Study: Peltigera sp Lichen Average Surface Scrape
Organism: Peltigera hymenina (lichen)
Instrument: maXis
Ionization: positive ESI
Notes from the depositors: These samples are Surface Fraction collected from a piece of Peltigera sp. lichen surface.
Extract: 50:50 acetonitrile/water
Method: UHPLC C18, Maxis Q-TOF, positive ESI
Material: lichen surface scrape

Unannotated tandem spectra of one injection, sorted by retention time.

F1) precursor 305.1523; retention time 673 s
<pre>
71.043 : 3.5
122.056 : 4.1
129.160 : 3.9
146.839 : 3.6
147.133 : 6.0
168.058 : 4.7
185.126 : 4.1
197.013 : 3.9
203.028 : 4.9
203.102 : 5.1
208.800 : 4.1
209.036 : 3.5
220.941 : 4.2
221.187 : 3.3
223.089 : 3.8
233.071 : 4.9
240.124 : 5.4
242.077 : 3.5
245.886 : 3.7
246.251 : 5.4
247.890 : 3.9
251.820 : 3.3
252.012 : 3.5
253.050 : 5.3
254.925 : 3.8
263.893 : 4.1
265.143 : 3.4
268.926 : 3.6
271.055 : 3.5
280.864 : 3.5
282.133 : 3.7
285.066 : 4.4
285.214 : 4.3
303.128 : 3.4
303.302 : 3.7
305.156 : 100.0
</pre>

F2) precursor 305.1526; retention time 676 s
<pre>
127.069 : 8.0
128.041 : 9.0
131.044 : 9.6
139.023 : 6.5
143.859 : 7.3
149.020 : 6.6
167.079 : 6.3
182.070 : 7.6
188.078 : 8.5
196.033 : 6.8
211.069 : 7.3
212.251 : 7.5
219.005 : 7.3
222.002 : 6.3
227.060 : 12.6
239.064 : 6.1
240.096 : 6.1
242.130 : 7.6
243.243 : 6.1
245.885 : 7.1
247.890 : 7.1
249.007 : 6.8
252.132 : 9.9
262.857 : 7.1
262.993 : 8.8
273.162 : 10.3
285.147 : 6.3
287.096 : 6.1
288.014 : 7.6
289.182 : 7.0
293.781 : 7.3
294.748 : 6.6
303.033 : 7.3
303.148 : 10.6
303.217 : 7.8
305.155 : 100.0
</pre>

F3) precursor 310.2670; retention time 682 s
<pre>
135.956 : 46.8
147.119 : 58.5
149.012 : 48.9
149.102 : 48.9
150.032 : 50.0
157.096 : 57.4
162.909 : 39.4
169.104 : 39.4
173.129 : 37.2
175.012 : 50.0
179.050 : 41.5
193.123 : 46.8
199.953 : 37.2
207.109 : 56.4
225.108 : 46.8
230.872 : 39.4
242.132 : 52.1
246.975 : 38.3
254.123 : 47.9
257.147 : 38.3
257.179 : 48.9
258.889 : 42.6
271.125 : 47.9
276.134 : 55.3
277.027 : 57.4
279.095 : 50.0
285.096 : 40.4
286.906 : 51.0
288.064 : 45.7
289.061 : 54.3
290.166 : 50.0
291.160 : 100.0
295.031 : 44.7
308.163 : 39.4
</pre>

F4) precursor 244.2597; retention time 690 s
<pre>
93.072 : 10.5
100.935 : 8.0
110.013 : 7.8
130.965 : 6.7
139.831 : 9.2
158.961 : 8.0
163.940 : 6.7
184.112 : 8.9
194.107 : 7.2
199.105 : 6.3
221.993 : 10.0
223.934 : 7.6
225.145 : 7.2
227.111 : 7.4
237.117 : 6.7
244.262 : 100.0
</pre>

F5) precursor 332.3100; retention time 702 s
<pre>
95.875 : 5.4
117.049 : 4.7
134.097 : 5.3
165.967 : 4.6
169.970 : 4.6
175.007 : 5.5
182.234 : 4.7
199.105 : 4.8
201.016 : 5.4
213.052 : 6.3
226.245 : 4.9
228.114 : 6.4
229.800 : 4.9
250.073 : 5.0
253.062 : 4.6
253.164 : 4.3
263.128 : 5.0
265.137 : 4.7
270.279 : 11.3
273.146 : 4.3
275.061 : 6.0
285.029 : 5.1
288.058 : 6.8
289.025 : 5.8
289.144 : 4.8
291.898 : 5.1
294.201 : 5.3
303.328 : 5.6
312.053 : 5.1
313.034 : 6.0
314.900 : 4.8
315.183 : 6.3
315.207 : 5.9
317.207 : 5.2
330.242 : 5.3
332.314 : 100.0
</pre>

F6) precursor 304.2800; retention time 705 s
<pre>
48.977 : 4.0
115.900 : 3.6
124.048 : 4.6
143.089 : 3.7
148.091 : 4.3
152.006 : 3.7
157.051 : 4.2
161.864 : 3.5
170.105 : 3.6
199.054 : 3.9
212.155 : 3.5
231.124 : 3.4
239.092 : 4.8
239.159 : 4.0
239.825 : 3.6
243.926 : 5.0
247.137 : 5.4
255.169 : 3.8
256.262 : 13.6
259.056 : 3.6
260.150 : 3.9
263.899 : 3.6
264.903 : 3.7
265.886 : 4.2
273.037 : 4.3
278.328 : 3.5
286.267 : 7.2
287.710 : 5.1
289.888 : 4.9
302.073 : 4.2
302.275 : 3.6
304.284 : 100.0
</pre>

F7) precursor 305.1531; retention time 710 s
<pre>
157.096 : 2.7
171.137 : 3.7
190.008 : 2.7
193.129 : 2.5
200.869 : 3.6
201.022 : 3.4
202.860 : 3.0
209.058 : 3.4
218.219 : 3.0
219.998 : 3.1
226.961 : 3.9
235.162 : 2.9
237.049 : 2.9
237.884 : 5.0
243.898 : 2.5
244.063 : 2.8
245.894 : 3.4
248.787 : 2.7
253.059 : 3.9
256.259 : 6.3
257.096 : 2.7
257.153 : 2.8
263.861 : 3.4
271.054 : 3.7
281.912 : 2.6
282.206 : 3.3
283.207 : 3.2
290.081 : 2.7
293.075 : 3.2
301.206 : 2.7
303.153 : 4.8
305.155 : 100.0
</pre>

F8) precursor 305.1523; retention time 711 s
<pre>
56.946 : 9.0
80.066 : 10.0
106.070 : 8.4
163.140 : 8.4
168.058 : 8.0
179.000 : 9.4
200.875 : 11.0
203.868 : 8.2
217.109 : 8.6
218.201 : 7.2
224.130 : 7.4
243.137 : 8.2
247.129 : 9.0
256.259 : 19.0
258.026 : 9.8
258.886 : 7.6
262.147 : 8.2
269.213 : 9.6
287.153 : 7.0
295.124 : 8.2
305.155 : 100.0
</pre>

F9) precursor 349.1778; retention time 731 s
<pre>
132.058 : 68.2
145.964 : 75.8
150.066 : 57.6
155.084 : 74.2
163.071 : 72.7
188.064 : 63.7
199.110 : 57.6
210.962 : 84.8
263.867 : 100.0
271.136 : 68.2
273.045 : 36.4
283.890 : 62.1
293.003 : 66.7
305.035 : 54.5
327.851 : 74.2
331.185 : 56.1
347.066 : 80.3
347.307 : 84.8
</pre>

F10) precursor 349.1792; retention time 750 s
<pre>
116.975 : 4.5
135.080 : 5.0
147.969 : 5.7
197.006 : 4.0
197.132 : 5.6
207.131 : 5.8
230.110 : 8.1
231.135 : 4.9
238.126 : 5.7
243.037 : 4.7
249.147 : 5.3
251.131 : 5.3
259.023 : 4.1
260.008 : 5.2
263.140 : 4.4
267.995 : 4.5
269.183 : 4.4
281.922 : 4.2
284.937 : 4.9
286.189 : 4.9
288.114 : 4.9
293.075 : 4.8
303.175 : 4.1
321.135 : 4.0
323.071 : 4.0
329.308 : 4.1
332.167 : 4.4
333.217 : 4.1
336.122 : 5.6
338.147 : 6.2
338.689 : 4.4
349.182 : 100.0
</pre>

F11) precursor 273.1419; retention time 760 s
<pre>
80.872 : 2.8
105.127 : 2.3
121.896 : 2.5
127.117 : 2.7
148.038 : 3.0
158.893 : 2.3
158.965 : 2.6
170.134 : 2.5
193.971 : 2.3
198.852 : 2.6
201.121 : 2.3
201.898 : 3.3
202.073 : 3.0
208.906 : 2.7
242.065 : 2.7
242.118 : 2.6
246.145 : 2.9
248.932 : 2.3
253.166 : 2.6
256.915 : 2.5
257.071 : 2.5
257.192 : 2.6
259.025 : 2.7
265.893 : 2.8
266.243 : 2.8
266.796 : 2.5
271.239 : 2.5
273.145 : 100.0
</pre>

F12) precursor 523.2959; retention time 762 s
<pre>
273.145 : 100.0
274.148 : 21.2
291.155 : 16.6
292.158 : 4.3
</pre>

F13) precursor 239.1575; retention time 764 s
<pre>
51.030 : 5.7
105.066 : 6.4
111.043 : 5.8
118.074 : 6.1
120.096 : 7.8
123.115 : 5.7
133.105 : 6.0
139.982 : 5.3
141.815 : 5.3
141.983 : 5.3
149.071 : 5.3
152.198 : 7.2
154.005 : 5.8
154.087 : 5.4
159.108 : 7.4
160.121 : 5.6
167.117 : 5.8
173.976 : 5.3
175.044 : 5.4
176.061 : 7.9
176.120 : 5.7
184.066 : 7.2
184.985 : 6.3
186.082 : 8.3
188.152 : 5.6
189.051 : 6.1
191.060 : 5.6
218.104 : 6.3
225.183 : 7.0
232.136 : 6.3
232.812 : 5.4
233.110 : 7.6
237.105 : 6.7
237.145 : 7.9
237.178 : 6.3
239.161 : 100.0
</pre>

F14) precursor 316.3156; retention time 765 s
<pre>
46.067 : 4.7
90.051 : 4.6
96.092 : 6.7
114.081 : 5.4
125.094 : 4.7
127.836 : 5.1
132.136 : 5.6
143.120 : 6.7
151.078 : 4.5
167.037 : 5.4
175.015 : 5.0
201.126 : 5.6
205.160 : 4.3
208.820 : 4.5
214.976 : 5.1
216.901 : 4.9
228.890 : 5.2
237.010 : 4.5
251.138 : 4.3
264.149 : 5.1
264.910 : 4.2
272.916 : 4.6
273.144 : 100.0
273.784 : 5.6
274.150 : 35.4
275.155 : 4.9
278.215 : 5.2
291.157 : 27.0
292.156 : 11.0
293.168 : 4.4
296.301 : 5.8
297.089 : 5.1
299.224 : 6.1
313.143 : 4.6
</pre>

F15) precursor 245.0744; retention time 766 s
<pre>
109.100 : 5.5
130.001 : 7.3
131.083 : 6.6
133.977 : 5.2
144.064 : 6.3
158.068 : 6.4
162.001 : 5.2
165.129 : 5.2
176.080 : 9.0
176.972 : 6.0
180.123 : 6.4
181.153 : 7.1
191.181 : 7.4
202.962 : 9.9
204.972 : 7.3
205.114 : 5.8
225.255 : 5.4
233.079 : 6.7
243.082 : 8.3
243.153 : 7.0
245.077 : 100.0
</pre>

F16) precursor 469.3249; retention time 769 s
<pre>
48.071 : 6.7
107.083 : 6.3
121.101 : 6.1
123.114 : 6.0
128.056 : 5.5
137.871 : 6.2
145.098 : 5.3
147.115 : 6.0
149.129 : 6.9
159.117 : 9.9
175.160 : 6.9
183.081 : 6.1
187.070 : 8.4
189.150 : 5.5
201.160 : 5.6
205.183 : 7.1
223.148 : 6.8
244.265 : 5.5
245.078 : 100.0
245.156 : 7.3
246.080 : 24.7
247.080 : 16.2
267.114 : 5.6
274.193 : 6.6
278.215 : 6.5
321.058 : 5.6
370.253 : 6.3
378.237 : 7.1
406.341 : 5.3
414.251 : 5.6
416.247 : 5.3
432.106 : 5.8
449.304 : 6.5
451.311 : 7.1
452.321 : 7.2
469.324 : 27.7
</pre>

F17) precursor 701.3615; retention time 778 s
<pre>
157.118 : 22.8
161.128 : 22.3
176.085 : 29.9
185.080 : 26.6
232.078 : 25.0
260.031 : 28.3
264.133 : 29.3
273.139 : 22.8
299.113 : 20.7
308.074 : 23.9
308.102 : 21.7
310.209 : 22.8
339.206 : 29.9
347.100 : 27.7
347.790 : 25.0
353.979 : 24.5
356.981 : 22.8
373.177 : 21.2
377.267 : 22.3
397.126 : 21.2
398.178 : 20.7
398.786 : 22.8
402.946 : 24.5
473.192 : 21.7
498.930 : 22.8
512.032 : 21.7
521.304 : 65.8
522.308 : 41.3
539.319 : 100.0
540.332 : 47.3
543.928 : 20.7
610.639 : 24.5
612.697 : 29.9
614.077 : 21.7
617.856 : 22.3
659.340 : 26.6
</pre>

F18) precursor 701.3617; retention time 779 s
<pre>
87.081 : 6.8
120.085 : 9.0
121.064 : 9.3
231.048 : 6.6
235.183 : 5.8
242.160 : 6.3
297.885 : 6.1
306.072 : 6.8
323.193 : 6.1
338.195 : 6.6
338.268 : 7.0
341.111 : 6.1
365.028 : 5.8
377.260 : 5.8
393.114 : 8.6
394.200 : 8.0
405.274 : 7.6
441.193 : 7.8
448.543 : 7.0
452.697 : 10.0
454.138 : 6.1
479.289 : 8.0
483.075 : 10.8
495.813 : 6.6
522.309 : 6.3
539.315 : 15.3
540.315 : 13.5
542.326 : 6.0
590.470 : 6.3
596.240 : 8.0
641.165 : 7.0
645.340 : 7.3
679.323 : 6.3
699.274 : 6.1
699.711 : 6.1
701.368 : 100.0
</pre>

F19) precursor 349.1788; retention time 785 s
<pre>
72.996 : 8.5
93.064 : 7.0
145.103 : 6.9
150.921 : 9.5
151.073 : 7.7
159.968 : 8.5
168.921 : 8.3
172.102 : 7.7
179.085 : 7.0
180.059 : 6.9
185.148 : 8.3
187.149 : 13.6
190.115 : 7.0
191.093 : 10.4
201.169 : 7.4
209.070 : 7.9
211.066 : 7.4
215.146 : 9.3
221.042 : 9.2
233.247 : 8.5
234.138 : 7.0
246.163 : 9.5
257.863 : 7.7
261.976 : 9.7
269.863 : 8.6
272.992 : 7.6
289.153 : 10.6
303.824 : 7.9
304.081 : 7.7
305.126 : 8.5
313.133 : 7.6
317.094 : 8.8
333.214 : 7.0
346.418 : 9.7
347.173 : 7.6
349.183 : 100.0
</pre>

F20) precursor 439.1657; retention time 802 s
<pre>
122.068 : 7.1
127.113 : 8.2
129.070 : 7.0
133.067 : 7.5
133.107 : 7.5
139.068 : 6.8
150.135 : 7.4
161.134 : 11.2
165.163 : 6.8
213.091 : 7.4
225.091 : 12.3
226.995 : 7.8
229.090 : 8.7
234.017 : 7.1
241.085 : 8.5
286.133 : 8.0
289.141 : 69.7
290.138 : 11.0
291.143 : 7.4
315.237 : 6.7
319.133 : 11.3
320.126 : 15.5
362.138 : 7.5
380.193 : 9.1
389.926 : 6.7
394.732 : 7.7
399.090 : 7.3
413.273 : 7.0
417.089 : 7.1
419.359 : 13.0
421.359 : 9.6
423.363 : 8.4
427.877 : 8.4
432.654 : 7.1
437.201 : 21.6
439.172 : 100.0
</pre>

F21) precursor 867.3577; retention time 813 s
<pre>
405.439 : 4.3
437.188 : 13.3
453.167 : 100.0
453.384 : 4.4
454.170 : 35.2
455.165 : 10.4
456.158 : 4.5
841.999 : 4.5
</pre>

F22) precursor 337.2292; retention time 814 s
<pre>
73.021 : 5.7
118.938 : 4.7
125.100 : 6.5
127.033 : 4.0
134.085 : 5.8
135.078 : 4.6
184.233 : 5.2
201.892 : 4.1
205.029 : 4.3
227.080 : 5.5
238.876 : 4.0
238.977 : 5.7
239.091 : 4.1
239.157 : 19.5
240.162 : 3.1
258.816 : 4.5
262.140 : 5.7
279.881 : 4.1
293.011 : 4.9
299.093 : 5.0
300.878 : 4.8
319.228 : 5.1
319.298 : 4.6
320.237 : 4.6
321.232 : 5.3
335.217 : 30.0
337.233 : 100.0
</pre>

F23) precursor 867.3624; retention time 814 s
<pre>
151.070 : 4.9
175.046 : 6.4
275.770 : 5.6
284.018 : 6.1
294.918 : 4.9
296.314 : 5.1
324.167 : 5.1
327.087 : 5.3
347.782 : 5.1
354.241 : 4.9
378.083 : 6.8
387.922 : 5.1
405.367 : 6.0
424.362 : 5.3
434.031 : 5.5
437.193 : 17.7
438.192 : 10.8
440.817 : 4.9
447.196 : 7.0
452.032 : 5.3
453.165 : 100.0
454.168 : 50.1
455.160 : 16.0
456.162 : 5.3
459.161 : 5.3
511.257 : 6.1
566.337 : 5.7
611.795 : 5.1
614.298 : 5.2
615.799 : 7.0
723.116 : 5.2
769.372 : 5.6
817.330 : 5.6
818.838 : 5.1
832.444 : 5.1
841.294 : 4.9
</pre>

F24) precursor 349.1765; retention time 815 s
<pre>
125.018 : 91.2
203.095 : 64.9
217.191 : 73.7
233.046 : 86.0
259.130 : 100.0
259.210 : 98.2
277.820 : 64.9
301.918 : 66.7
306.142 : 66.7
311.125 : 84.2
329.265 : 66.7
334.243 : 86.0
341.828 : 63.2
347.126 : 66.7
</pre>

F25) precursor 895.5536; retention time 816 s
<pre>
105.129 : 9.1
242.176 : 11.1
277.213 : 8.5
286.981 : 7.6
294.112 : 8.7
296.099 : 8.0
310.055 : 9.9
317.114 : 9.1
423.264 : 8.5
430.778 : 9.9
436.785 : 7.6
437.191 : 100.0
438.194 : 29.9
439.155 : 10.7
439.193 : 10.9
441.281 : 7.4
443.244 : 7.4
473.139 : 15.1
479.220 : 8.0
479.255 : 7.8
482.343 : 8.7
484.734 : 8.5
489.078 : 8.5
531.218 : 8.2
535.116 : 10.9
573.131 : 7.4
589.281 : 10.7
641.050 : 7.2
643.334 : 8.0
659.284 : 7.8
719.807 : 8.0
743.012 : 8.0
761.012 : 10.3
799.949 : 7.6
837.776 : 9.9
859.419 : 7.8
</pre>

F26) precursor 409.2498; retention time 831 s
<pre>
102.115 : 67.8
107.085 : 61.3
121.027 : 61.3
123.116 : 64.5
133.101 : 82.3
160.056 : 66.2
161.098 : 64.5
169.087 : 64.5
173.131 : 69.4
177.160 : 64.5
185.132 : 58.1
189.041 : 69.4
189.157 : 59.7
195.107 : 83.9
208.085 : 66.2
213.064 : 100.0
217.089 : 69.4
221.967 : 59.7
259.243 : 58.1
271.242 : 96.8
284.066 : 62.9
318.077 : 90.3
319.153 : 56.5
322.712 : 58.1
328.375 : 74.2
339.956 : 67.8
357.163 : 58.1
360.847 : 58.1
364.117 : 82.3
367.074 : 69.4
388.190 : 64.5
389.109 : 90.3
393.226 : 83.9
407.266 : 67.8
</pre>

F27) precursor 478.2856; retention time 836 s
<pre>
95.086 : 4.7
107.087 : 4.2
123.114 : 5.0
144.054 : 4.4
151.065 : 4.9
151.107 : 5.2
165.055 : 4.2
173.077 : 4.1
199.880 : 4.5
217.074 : 5.1
263.231 : 4.2
277.210 : 4.2
297.144 : 4.6
307.282 : 4.2
309.172 : 4.2
314.871 : 5.0
335.261 : 4.1
335.306 : 5.1
337.271 : 100.0
338.275 : 17.9
339.280 : 5.7
372.143 : 4.1
383.268 : 5.9
402.315 : 4.2
417.136 : 4.9
461.416 : 5.2
478.293 : 7.0
</pre>

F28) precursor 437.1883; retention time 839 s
<pre>
114.103 : 13.0
121.103 : 9.5
143.103 : 9.5
145.113 : 12.5
155.008 : 10.9
163.067 : 10.5
173.134 : 9.1
183.165 : 9.1
187.148 : 19.8
188.057 : 11.3
189.167 : 11.9
197.069 : 11.9
200.176 : 11.3
211.077 : 13.0
213.061 : 11.9
232.096 : 10.5
235.163 : 9.1
237.090 : 13.8
239.104 : 9.5
259.217 : 10.3
263.231 : 9.1
286.089 : 8.9
296.257 : 10.3
299.879 : 9.3
306.195 : 9.9
317.218 : 11.3
353.242 : 15.2
395.210 : 9.1
413.220 : 9.1
415.720 : 10.7
421.361 : 14.8
422.348 : 10.1
434.796 : 9.3
435.215 : 9.5
435.323 : 33.6
437.194 : 100.0
</pre>

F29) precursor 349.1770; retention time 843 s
<pre>
94.122 : 7.2
157.106 : 6.5
177.091 : 6.5
185.131 : 7.4
207.092 : 6.3
207.135 : 7.2
213.180 : 9.8
236.798 : 6.1
239.206 : 8.4
263.134 : 7.9
264.861 : 5.4
292.878 : 7.4
303.678 : 8.9
307.150 : 7.0
311.072 : 6.8
323.899 : 9.6
327.934 : 9.8
335.303 : 6.7
342.930 : 7.0
347.215 : 6.3
349.180 : 100.0
</pre>

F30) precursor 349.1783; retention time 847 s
<pre>
164.174 : 5.9
180.128 : 6.1
190.052 : 5.6
205.049 : 9.7
230.963 : 6.2
233.073 : 7.6
259.922 : 8.2
282.698 : 7.3
301.203 : 7.9
307.666 : 6.4
311.048 : 5.3
331.168 : 6.1
331.270 : 6.2
333.210 : 6.5
347.206 : 6.7
349.182 : 100.0
</pre>

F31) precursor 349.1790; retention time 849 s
<pre>
91.055 : 6.2
151.029 : 7.6
197.127 : 6.5
222.099 : 7.6
229.155 : 9.6
234.781 : 5.9
248.015 : 6.2
275.265 : 6.2
277.833 : 6.4
285.079 : 8.9
301.877 : 10.1
305.220 : 7.4
314.723 : 7.9
317.668 : 6.5
329.067 : 6.2
329.227 : 6.4
334.028 : 8.6
347.144 : 6.0
347.214 : 5.4
347.304 : 8.1
349.182 : 100.0
</pre>

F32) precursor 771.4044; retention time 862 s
<pre>
133.098 : 8.4
153.093 : 7.7
178.955 : 7.2
203.132 : 9.1
231.042 : 6.7
254.190 : 7.4
265.973 : 7.2
289.133 : 7.0
315.104 : 7.4
361.296 : 7.2
377.262 : 7.6
377.306 : 9.3
397.185 : 8.9
417.126 : 8.7
418.153 : 8.9
422.196 : 7.0
440.144 : 8.2
459.148 : 9.3
479.285 : 7.4
505.075 : 6.5
539.281 : 7.4
546.153 : 7.6
562.332 : 7.2
573.769 : 6.7
578.145 : 7.4
582.494 : 7.4
591.358 : 14.6
599.184 : 6.9
609.359 : 12.9
610.358 : 11.0
648.068 : 7.9
667.095 : 6.7
686.340 : 7.2
704.178 : 7.2
706.996 : 7.0
771.410 : 100.0
</pre>

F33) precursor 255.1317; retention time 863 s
<pre>
104.901 : 1.9
111.904 : 1.4
117.920 : 1.4
122.911 : 1.5
130.894 : 1.4
133.096 : 1.4
143.069 : 1.4
143.892 : 1.8
147.810 : 1.9
163.972 : 1.6
167.006 : 1.4
169.107 : 1.6
171.987 : 1.5
179.984 : 1.4
183.000 : 1.4
183.912 : 2.9
201.830 : 1.8
204.235 : 1.8
205.150 : 1.6
221.119 : 1.4
221.237 : 1.9
230.005 : 1.8
235.193 : 1.4
238.224 : 1.8
239.091 : 1.6
239.137 : 1.4
243.264 : 1.5
246.097 : 1.5
247.085 : 1.5
255.134 : 100.0
</pre>

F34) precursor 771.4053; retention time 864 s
<pre>
165.083 : 6.3
193.123 : 5.1
233.055 : 5.3
265.136 : 5.7
265.934 : 5.7
273.050 : 8.2
287.227 : 6.8
307.048 : 5.5
378.263 : 6.7
378.900 : 5.5
417.136 : 9.3
438.234 : 6.3
451.288 : 6.4
460.283 : 5.5
475.276 : 6.7
480.262 : 6.6
481.235 : 5.9
518.452 : 5.9
522.239 : 5.5
535.429 : 5.7
539.374 : 6.8
573.379 : 6.6
591.346 : 8.6
592.357 : 6.2
593.333 : 5.3
593.364 : 5.5
609.367 : 27.7
609.425 : 6.8
610.366 : 16.0
645.275 : 6.3
675.681 : 5.3
689.305 : 5.4
754.411 : 5.5
757.941 : 7.0
769.320 : 5.4
771.414 : 100.0
</pre>

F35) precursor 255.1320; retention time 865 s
<pre>
45.976 : 1.9
54.922 : 1.6
102.973 : 1.5
127.827 : 1.6
137.131 : 1.6
143.108 : 1.4
143.997 : 2.1
165.972 : 1.8
179.120 : 1.8
181.169 : 1.7
182.097 : 2.3
190.837 : 1.4
191.884 : 1.7
195.910 : 1.6
203.965 : 2.2
212.991 : 2.2
213.255 : 1.5
213.917 : 1.5
215.137 : 1.6
218.958 : 1.4
220.191 : 1.9
229.164 : 1.4
229.815 : 1.8
230.090 : 1.9
235.071 : 1.5
240.159 : 1.9
240.253 : 1.8
248.866 : 1.7
249.029 : 1.4
255.135 : 100.0
</pre>

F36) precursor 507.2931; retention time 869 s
<pre>
63.904 : 39.0
120.972 : 40.9
134.914 : 48.6
143.091 : 45.7
148.115 : 39.0
159.126 : 40.0
177.125 : 51.4
198.067 : 52.4
206.156 : 41.9
215.186 : 51.4
223.151 : 42.8
257.185 : 44.8
279.102 : 41.9
286.941 : 37.1
296.136 : 40.0
297.134 : 38.1
299.251 : 48.6
313.171 : 37.1
316.204 : 44.8
329.269 : 45.7
331.153 : 38.1
364.298 : 40.0
369.070 : 47.6
377.225 : 48.6
404.033 : 44.8
411.428 : 37.1
443.252 : 42.8
446.329 : 40.0
448.164 : 43.8
461.180 : 48.6
487.262 : 40.0
487.341 : 40.0
495.658 : 38.1
504.241 : 45.7
504.301 : 41.9
505.279 : 100.0
</pre>

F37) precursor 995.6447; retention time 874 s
<pre>
509.322 : 100.0
510.321 : 21.4
511.325 : 13.9
</pre>

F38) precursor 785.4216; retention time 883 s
<pre>
74.090 : 2.2
153.194 : 3.2
174.045 : 2.2
184.072 : 5.9
201.121 : 3.7
321.315 : 2.3
377.260 : 7.8
398.147 : 2.6
399.200 : 2.3
431.156 : 3.1
449.106 : 2.5
453.168 : 2.1
470.262 : 2.2
471.246 : 2.7
478.076 : 2.5
495.744 : 2.1
509.339 : 2.5
512.272 : 2.6
539.533 : 2.3
570.852 : 2.3
589.293 : 2.6
597.273 : 2.4
605.448 : 2.2
606.367 : 3.3
607.173 : 2.2
623.372 : 16.4
623.483 : 3.2
624.383 : 6.1
632.553 : 2.3
684.711 : 2.3
700.920 : 2.2
766.521 : 2.4
782.440 : 2.6
782.591 : 2.2
783.592 : 3.0
785.430 : 100.0
</pre>

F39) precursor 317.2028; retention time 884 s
<pre>
115.076 : 6.5
145.059 : 6.8
147.112 : 6.8
155.072 : 8.0
157.094 : 8.2
161.143 : 5.9
164.072 : 8.0
166.876 : 6.8
187.103 : 6.3
190.156 : 6.6
199.111 : 6.8
209.188 : 7.7
214.149 : 6.0
217.165 : 7.9
223.999 : 7.6
228.165 : 8.2
255.135 : 11.9
256.127 : 6.6
257.077 : 6.6
257.151 : 100.0
257.198 : 7.9
258.153 : 7.0
259.153 : 9.4
263.147 : 7.9
272.121 : 7.6
272.151 : 14.7
272.791 : 6.8
273.120 : 7.3
274.139 : 8.7
275.127 : 6.0
291.126 : 8.5
310.138 : 6.0
312.348 : 6.3
315.063 : 6.2
315.154 : 7.3
315.204 : 9.9
</pre>

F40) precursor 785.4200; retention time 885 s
<pre>
109.103 : 3.3
121.062 : 3.8
184.071 : 8.7
185.131 : 2.8
231.039 : 2.7
241.161 : 3.5
258.147 : 2.6
269.100 : 3.2
273.202 : 2.9
275.137 : 2.9
281.098 : 2.7
307.122 : 2.7
324.096 : 2.6
341.049 : 2.7
377.269 : 5.8
378.272 : 4.1
399.283 : 2.5
423.769 : 2.5
427.094 : 3.1
431.146 : 3.0
510.228 : 2.8
510.327 : 2.7
514.824 : 2.8
524.355 : 2.7
549.098 : 3.2
605.354 : 5.3
606.363 : 3.2
613.782 : 2.7
623.375 : 15.2
623.605 : 2.5
624.382 : 7.3
625.390 : 4.3
727.680 : 2.6
745.897 : 3.1
782.574 : 5.3
785.428 : 100.0
</pre>
